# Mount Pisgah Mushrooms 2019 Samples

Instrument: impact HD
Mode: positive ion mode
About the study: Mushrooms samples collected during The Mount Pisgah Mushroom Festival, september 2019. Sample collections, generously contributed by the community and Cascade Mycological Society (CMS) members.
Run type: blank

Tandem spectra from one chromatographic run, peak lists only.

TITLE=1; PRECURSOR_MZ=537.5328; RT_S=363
Peak m/z,intensity
89.0349,50
256.2463,43
281.2827,104
282.2683,999
283.2673,186
284.2750,59
299.2945,136
300.2970,61
318.7808,43

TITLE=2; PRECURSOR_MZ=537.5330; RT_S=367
Peak m/z,intensity
137.1092,56
225.0265,53
281.2858,265
282.2670,999
283.2697,178
284.2815,74
299.2953,228
535.5154,51

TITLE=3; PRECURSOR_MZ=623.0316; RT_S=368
Peak m/z,intensity
125.9680,63
289.9337,52
290.9175,42
331.9425,111
333.9377,40
351.9481,50
353.9427,42
393.9647,152
395.9568,42
413.9686,94
415.9655,98
455.9809,206
457.9773,56
475.9900,188
477.9845,319
540.0036,862
541.0060,83
558.0131,287
623.0318,999

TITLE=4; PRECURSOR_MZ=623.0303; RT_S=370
Peak m/z,intensity
125.9671,51
268.9726,41
287.9322,44
289.9304,70
291.9280,61
331.9418,108
333.9394,40
351.9496,90
373.9539,39
393.9641,187
411.9741,41
413.9695,115
415.9696,138
455.9819,141
457.9708,47
475.9918,179
477.9856,371
540.0048,786
541.0046,77
558.0126,246
623.0317,999

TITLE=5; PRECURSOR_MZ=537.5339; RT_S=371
Peak m/z,intensity
176.0406,49
223.0474,102
262.2378,62
264.2510,61
266.9890,102
281.2846,58
282.2679,999
283.2713,124
285.0043,59
299.0533,65
299.2942,147
300.2932,57
355.0601,293
356.0641,75
372.0973,55
373.0705,82

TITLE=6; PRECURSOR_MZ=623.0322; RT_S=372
Peak m/z,intensity
125.9674,53
269.9245,53
289.9302,65
291.9255,45
329.9498,39
331.9439,114
351.9556,104
353.9523,54
393.9628,183
413.9709,131
415.9663,112
455.9838,185
457.9763,65
475.9903,202
477.9843,237
540.0033,807
541.0065,88
558.0149,318
623.0306,999

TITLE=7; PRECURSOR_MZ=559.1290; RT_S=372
Peak m/z,intensity
207.0165,9
209.0144,9
223.0481,27
224.0476,15
225.0213,10
225.0480,16
226.0232,12
226.0513,8
227.0162,11
268.9841,10
283.0361,20
284.9958,23
286.9955,11
299.0616,25
301.0475,35
301.2021,50
356.0516,19
357.0606,49
358.0627,10
543.1289,9
559.1298,999

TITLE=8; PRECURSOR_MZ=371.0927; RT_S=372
Peak m/z,intensity
73.0165,258
91.0308,123
149.0241,235
167.0349,105
225.0359,60
264.9984,55
266.9855,790
267.9892,123
268.9688,203
270.9735,65
281.0397,195
282.0374,70
283.0221,108
284.9976,999
285.9965,285
286.9975,171
299.0511,376
300.0539,119
339.0267,82
355.0588,97
368.4177,738
369.4215,389

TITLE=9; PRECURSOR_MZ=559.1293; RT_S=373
Peak m/z,intensity
207.0127,16
208.0197,20
223.0481,43
224.0457,30
225.0292,52
226.0493,18
227.0235,31
268.9765,18
282.0384,20
283.0333,27
286.0040,16
286.9941,43
299.0514,27
300.0499,31
301.0473,41
301.2029,79
355.0587,38
356.0616,33
357.0615,109
358.0699,22
359.0537,22
559.1295,999

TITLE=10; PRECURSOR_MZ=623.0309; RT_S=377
Peak m/z,intensity
289.9292,70
331.9423,84
351.9552,51
353.9446,41
393.9635,143
413.9693,99
415.9644,89
455.9818,173
475.9887,147
477.9839,320
540.0032,859
541.0079,113
558.0187,286
623.0310,999

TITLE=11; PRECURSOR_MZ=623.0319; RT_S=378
Peak m/z,intensity
269.9255,51
289.9288,35
331.9437,101
349.9588,34
351.9529,53
393.9630,154
395.9626,36
413.9684,68
415.9655,145
455.9813,97
457.9787,48
475.9914,166
477.9870,294
478.9842,36
540.0032,747
541.0061,93
558.0127,218
559.0136,37
623.0323,999

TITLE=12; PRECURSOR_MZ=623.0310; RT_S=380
Peak m/z,intensity
329.9489,46
331.9430,76
351.9497,72
353.9455,40
393.9644,216
395.9624,39
413.9698,151
415.9739,51
455.9848,152
457.9764,75
475.9927,109
477.9848,295
478.9863,50
540.0030,815
541.0100,94
558.0138,275
623.0320,999

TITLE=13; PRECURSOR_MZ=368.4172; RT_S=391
Peak m/z,intensity
324.3422,39
368.4178,999

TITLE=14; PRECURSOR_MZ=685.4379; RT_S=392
Peak m/z,intensity
209.0608,55
353.2815,81
437.1788,70
685.4388,999

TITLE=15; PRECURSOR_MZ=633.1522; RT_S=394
Peak m/z,intensity
148.9992,14
193.0677,16
223.0496,34
225.0469,21
284.9943,16
285.9936,22
286.9974,22
299.0589,14
300.0542,19
301.0494,38
356.0639,38
357.0661,51
358.0611,23
359.0497,15
361.0232,14
633.1506,999

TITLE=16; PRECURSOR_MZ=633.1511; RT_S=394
Peak m/z,intensity
223.0437,18
225.0430,14
226.0334,6
227.0213,7
282.0302,7
283.0371,12
284.9925,9
285.9998,7
286.9910,7
299.0503,20
300.0536,17
301.0463,21
302.0430,7
355.0583,26
356.0628,23
357.0601,71
358.0613,12
359.0585,8
371.0937,13
373.0891,12
631.4507,11
633.1495,999

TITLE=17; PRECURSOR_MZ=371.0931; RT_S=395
Peak m/z,intensity
73.0179,93
74.0203,47
149.0275,106
250.9523,57
266.9876,293
267.9931,41
268.9809,83
281.0380,53
283.0202,113
284.9986,486
285.9958,108
299.0500,99
355.0649,44
368.4178,999
369.2851,49
369.4187,274

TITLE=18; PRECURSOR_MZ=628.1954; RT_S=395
Peak m/z,intensity
73.0185,128
149.0239,109
223.0483,371
224.0512,92
225.0278,192
266.9868,68
267.9857,57
281.0384,111
284.9984,323
286.0014,85
297.0705,56
299.0503,283
300.0504,148
341.0080,81
355.0607,999
356.0613,400
357.0589,261
358.0579,66
359.0193,177
360.0193,119
371.0919,202
429.0828,82

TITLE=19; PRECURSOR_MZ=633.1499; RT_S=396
Peak m/z,intensity
73.0179,28
223.0457,36
224.0495,33
225.0207,27
225.0518,26
284.9959,55
286.9895,32
300.0563,38
301.0560,39
355.0667,58
356.0730,35
357.0585,70
633.1525,999

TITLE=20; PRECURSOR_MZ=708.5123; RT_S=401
Peak m/z,intensity
439.2026,77
440.1992,40
495.2617,699
496.2663,214
497.2687,79
551.3262,968
551.5039,41
552.3323,380
553.3299,105
607.3926,999
608.3945,438
609.3871,48
663.4564,900
664.4551,349
665.4689,67
706.5196,39

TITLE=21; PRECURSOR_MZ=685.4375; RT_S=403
Peak m/z,intensity
685.2952,12
685.4368,999

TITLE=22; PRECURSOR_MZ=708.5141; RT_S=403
Peak m/z,intensity
123.0559,57
439.2024,110
495.2635,778
496.2644,196
497.2753,120
551.3268,999
552.3300,340
553.3322,55
607.3919,942
608.3918,467
609.3984,87
663.4547,910
664.4587,427
665.4568,116
708.5070,81

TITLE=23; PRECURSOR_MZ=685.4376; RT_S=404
Peak m/z,intensity
683.4418,14
685.4372,999

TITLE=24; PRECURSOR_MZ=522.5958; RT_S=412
Peak m/z,intensity
97.0379,23
109.0814,25
119.0597,19
270.2994,18
298.3341,24
481.2730,30
522.5940,999

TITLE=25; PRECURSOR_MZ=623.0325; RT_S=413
Peak m/z,intensity
331.9413,64
351.9512,70
371.9610,40
393.9649,140
413.9680,91
415.9684,72
455.9813,151
475.9922,146
477.9868,216
478.9859,39
540.0049,725
541.0025,76
558.0139,247
559.0230,39
623.0314,999

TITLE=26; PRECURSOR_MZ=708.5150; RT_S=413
Peak m/z,intensity
123.0186,105
205.0276,103
439.1952,143
495.2631,933
497.2657,112
551.3286,999
552.3255,626
553.3269,133
607.3840,819
608.3899,494
613.4803,212
663.4513,917
664.4515,270
665.4615,95
705.4537,89
705.5306,89
706.5293,143

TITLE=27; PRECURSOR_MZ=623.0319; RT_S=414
Peak m/z,intensity
269.9235,48
287.9373,47
289.9318,67
291.9301,39
331.9448,111
333.9370,55
349.9537,66
351.9496,108
353.9456,63
393.9626,170
413.9706,89
414.9568,38
415.9678,145
455.9853,112
457.9794,42
475.9913,177
477.9839,275
478.9801,42
540.0026,818
541.0037,55
558.0157,308
623.0311,999

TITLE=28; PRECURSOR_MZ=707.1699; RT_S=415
Peak m/z,intensity
80.9177,21
223.0489,26
281.0398,21
355.0582,34
356.0577,34
357.0604,125
360.0233,28
361.0156,31
373.0931,26
431.0820,19
439.1995,28
447.1069,21
495.2591,140
496.2635,48
551.3278,160
552.3313,48
607.3923,164
608.4016,80
663.4562,160
664.4584,49
705.4575,25
707.1703,999

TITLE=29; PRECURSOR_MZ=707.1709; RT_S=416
Peak m/z,intensity
223.0478,43
286.9985,17
299.0533,26
300.0510,13
355.0623,33
356.0595,20
357.0579,53
359.0197,16
360.0217,17
361.0184,31
372.0922,14
373.0906,16
447.1111,14
495.2610,39
496.2679,13
551.3249,50
552.3313,27
607.3904,57
608.3981,30
663.4591,45
664.4593,16
707.1708,999

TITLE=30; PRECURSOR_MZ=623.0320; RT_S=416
Peak m/z,intensity
287.9360,45
290.9152,50
331.9445,116
351.9499,72
353.9442,46
393.9626,202
413.9676,79
415.9631,103
455.9818,146
457.9792,67
475.9915,153
477.9855,296
478.9772,47
540.0028,766
541.0046,75
558.0170,325
621.4208,63
623.0322,999

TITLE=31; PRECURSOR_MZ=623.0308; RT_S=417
Peak m/z,intensity
125.9679,40
267.9326,41
289.9319,37
331.9451,84
351.9495,72
391.9691,34
393.9633,205
395.9594,43
413.9686,114
415.9639,143
455.9824,142
457.9800,42
475.9896,114
477.9839,258
540.0049,733
541.0087,56
558.0142,282
623.0330,999

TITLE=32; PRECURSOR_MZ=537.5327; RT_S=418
Peak m/z,intensity
281.2834,168
282.2664,999
283.2708,233
299.2934,223
300.2968,35
537.5311,38

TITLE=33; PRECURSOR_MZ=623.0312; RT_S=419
Peak m/z,intensity
269.9282,42
289.9322,50
311.9387,43
329.9499,57
331.9448,87
333.9399,50
351.9511,94
393.9608,199
395.9638,41
413.9694,95
415.9656,81
455.9822,137
457.9749,56
475.9914,235
477.9851,327
540.0059,916
541.0132,114
558.0175,227
621.4156,54
623.0313,999

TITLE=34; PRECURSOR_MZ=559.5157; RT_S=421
Peak m/z,intensity
282.2734,16
557.4481,30
559.5145,999

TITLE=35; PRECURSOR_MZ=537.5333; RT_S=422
Peak m/z,intensity
281.2830,142
282.2671,999
283.2703,177
284.2748,31
299.2945,232
300.2973,45
537.5263,24

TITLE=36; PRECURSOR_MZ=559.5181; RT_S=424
Peak m/z,intensity
557.4405,30
559.5155,999

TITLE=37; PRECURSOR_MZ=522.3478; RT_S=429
Peak m/z,intensity
211.0786,354
309.0975,937
310.0995,848
365.1597,531
366.1668,999
519.2629,427

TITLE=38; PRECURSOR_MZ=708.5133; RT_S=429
Peak m/z,intensity
439.1994,139
440.1954,44
495.2615,640
496.2631,231
497.2770,70
551.3264,999
552.3302,350
553.3333,61
607.3904,908
608.3934,460
609.3990,78
613.4899,21
663.4535,739
664.4590,322
665.4637,71

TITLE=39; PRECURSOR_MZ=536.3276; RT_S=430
Peak m/z,intensity
147.0950,46
191.0108,56
253.0282,486
254.0350,164
264.2494,64
279.3298,56
281.2817,187
282.2673,966
283.2690,184
299.2973,202
309.0945,748
310.0982,101
365.1596,999
366.1656,181
383.1732,78
421.2226,167
422.2249,76
497.2736,51
498.2846,54
499.2696,684
500.2741,114
533.3668,47

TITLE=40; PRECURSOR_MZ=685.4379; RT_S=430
Peak m/z,intensity
137.0718,6
685.4373,999

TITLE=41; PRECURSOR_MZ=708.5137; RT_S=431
Peak m/z,intensity
439.1953,94
440.2060,23
495.2642,768
496.2645,253
497.2718,49
551.3251,827
552.3311,446
553.3330,70
607.3901,999
608.3958,414
609.4025,82
663.4558,783
664.4606,327
665.4601,111
705.5035,23
708.5035,36

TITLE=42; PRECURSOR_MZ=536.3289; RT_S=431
Peak m/z,intensity
184.8711,61
253.0294,161
262.2404,70
271.0414,66
280.2488,60
281.2824,147
282.2674,999
283.2722,96
299.2941,305
309.0928,227
310.0979,75
363.1659,54
365.1573,174
366.1576,71
421.2283,63
422.2288,74
499.2678,324
500.2784,57
533.3145,50
533.3674,88

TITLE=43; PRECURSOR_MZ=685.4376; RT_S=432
Peak m/z,intensity
685.4381,999
685.5396,7
685.8137,5

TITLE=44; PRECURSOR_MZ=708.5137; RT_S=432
Peak m/z,intensity
439.1958,157
495.2625,754
496.2635,210
497.2650,28
551.3260,933
552.3305,290
553.3344,50
607.3917,999
608.3939,357
609.4011,62
663.4568,760
664.4563,320
665.4576,70

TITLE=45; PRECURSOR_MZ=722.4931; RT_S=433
Peak m/z,intensity
120.9417,34
439.1992,32
495.2614,181
496.2664,40
551.3284,208
552.3259,94
553.3326,49
599.5030,104
600.5059,36
601.5170,26
607.3926,185
608.3968,82
609.4023,27
621.4841,165
622.4965,63
623.4938,30
663.4544,157
664.4579,84
685.4378,999
686.4429,293
719.4637,68
720.4670,59

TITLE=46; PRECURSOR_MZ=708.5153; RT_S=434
Peak m/z,intensity
109.0411,20
439.2011,153
440.2015,39
495.2638,931
496.2655,301
497.2788,64
551.3256,999
552.3300,503
553.3342,106
607.3902,890
608.3931,442
609.4069,80
610.3954,30
613.4823,21
663.4539,901
664.4578,435
665.4678,107
666.4661,34
705.4891,54
706.5115,22
708.5190,25

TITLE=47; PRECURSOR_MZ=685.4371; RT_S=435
Peak m/z,intensity
137.0335,23
381.1838,17
683.5107,15
685.4373,999

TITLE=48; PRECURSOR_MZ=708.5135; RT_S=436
Peak m/z,intensity
209.1033,68
439.1968,139
495.2609,804
496.1815,65
496.2650,339
497.2629,80
551.3290,930
552.3277,400
553.3390,60
554.2731,50
607.3905,951
608.3951,333
609.3990,141
613.4719,71
614.4911,68
663.4560,999
664.4611,366
665.4578,116
705.5014,51

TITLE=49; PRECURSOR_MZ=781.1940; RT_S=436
Peak m/z,intensity
184.0551,22
223.0491,43
224.0503,32
225.0437,23
281.0390,23
284.9985,38
286.9922,20
299.0530,42
301.0506,19
355.0643,94
356.0574,73
357.0603,77
358.0612,34
359.0209,45
360.0163,29
361.0206,54
371.0898,37
372.0965,60
373.0909,47
431.0861,21
779.5322,23
781.1924,999

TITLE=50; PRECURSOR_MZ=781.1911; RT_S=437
Peak m/z,intensity
223.0496,49
281.0388,25
283.0357,26
284.9979,36
286.9930,31
299.0514,65
300.0503,44
301.0487,34
341.0130,22
343.0034,23
355.0598,126
356.0638,87
357.0595,122
358.0594,37
359.0246,26
360.0215,42
361.0179,49
371.0921,40
372.0951,30
373.0945,37
431.0853,40
781.1897,999

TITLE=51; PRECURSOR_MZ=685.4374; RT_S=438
Peak m/z,intensity
683.3851,29
685.4372,999

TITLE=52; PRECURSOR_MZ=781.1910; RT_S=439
Peak m/z,intensity
184.0524,108
225.0285,50
299.0564,97
300.0503,74
301.0463,101
355.0641,177
356.0626,130
357.0512,86
358.0553,57
359.0202,64
551.3329,97
781.1884,999

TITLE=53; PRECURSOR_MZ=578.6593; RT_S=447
Peak m/z,intensity
282.2677,27
575.3643,39
578.6596,999

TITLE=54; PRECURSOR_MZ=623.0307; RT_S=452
Peak m/z,intensity
204.9566,45
274.9178,46
289.9301,44
292.9092,69
329.9498,41
331.9458,130
351.9535,110
353.9496,59
373.9574,56
393.9610,167
413.9736,151
415.9662,94
455.9880,139
475.9906,201
477.9852,284
479.0011,44
495.9943,54
540.0048,870
541.0081,112
558.0163,305
621.4218,60
623.0312,999

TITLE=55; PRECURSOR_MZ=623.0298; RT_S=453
Peak m/z,intensity
125.9679,45
274.9226,53
289.9307,74
290.9133,48
331.9451,78
351.9478,48
393.9659,133
413.9767,100
415.9644,140
455.9803,130
457.9741,54
475.9886,197
477.9839,306
478.9840,57
540.0031,855
541.0063,86
558.0183,270
620.4163,40
621.4133,76
623.0324,999

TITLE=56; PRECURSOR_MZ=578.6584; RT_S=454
Peak m/z,intensity
71.0204,25
165.0697,26
282.2700,42
299.3404,31
310.3063,29
578.6587,999

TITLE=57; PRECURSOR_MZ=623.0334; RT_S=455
Peak m/z,intensity
287.9337,44
289.9341,69
311.9338,87
331.9466,85
349.9559,52
351.9486,67
352.9406,47
353.9471,44
393.9615,164
413.9733,92
415.9648,164
433.9826,45
455.9790,228
475.9883,113
477.9834,446
478.9900,56
540.0046,844
541.0081,93
558.0164,239
559.0205,55
621.4205,75
623.0304,999

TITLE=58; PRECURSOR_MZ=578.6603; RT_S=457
Peak m/z,intensity
95.0605,29
139.0140,27
149.1111,42
281.2807,44
282.2661,66
575.4088,36
578.6597,999

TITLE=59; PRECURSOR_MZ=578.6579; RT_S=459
Peak m/z,intensity
189.0324,21
282.2698,30
284.7622,22
326.3738,23
575.4221,32
578.6595,999

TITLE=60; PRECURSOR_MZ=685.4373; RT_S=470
Peak m/z,intensity
193.0769,23
208.0910,23
225.0224,25
355.0545,24
359.0189,26
429.0799,63
683.4311,44
683.6323,61
685.4370,999

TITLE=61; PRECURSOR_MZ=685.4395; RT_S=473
Peak m/z,intensity
325.1534,24
683.6292,69
685.4374,999

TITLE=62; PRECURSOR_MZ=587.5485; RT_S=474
Peak m/z,intensity
360.9998,52
585.4868,80
585.5583,56
587.5456,999

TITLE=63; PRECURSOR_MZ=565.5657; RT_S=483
Peak m/z,intensity
267.2523,28
281.2832,201
282.2672,879
283.2682,273
298.3383,32
299.2961,195
300.2999,74
309.3186,145
310.3009,999
311.3045,249
312.3085,45
327.3282,273
328.3267,55
547.5543,33
562.4012,33
563.3935,33
565.5616,126
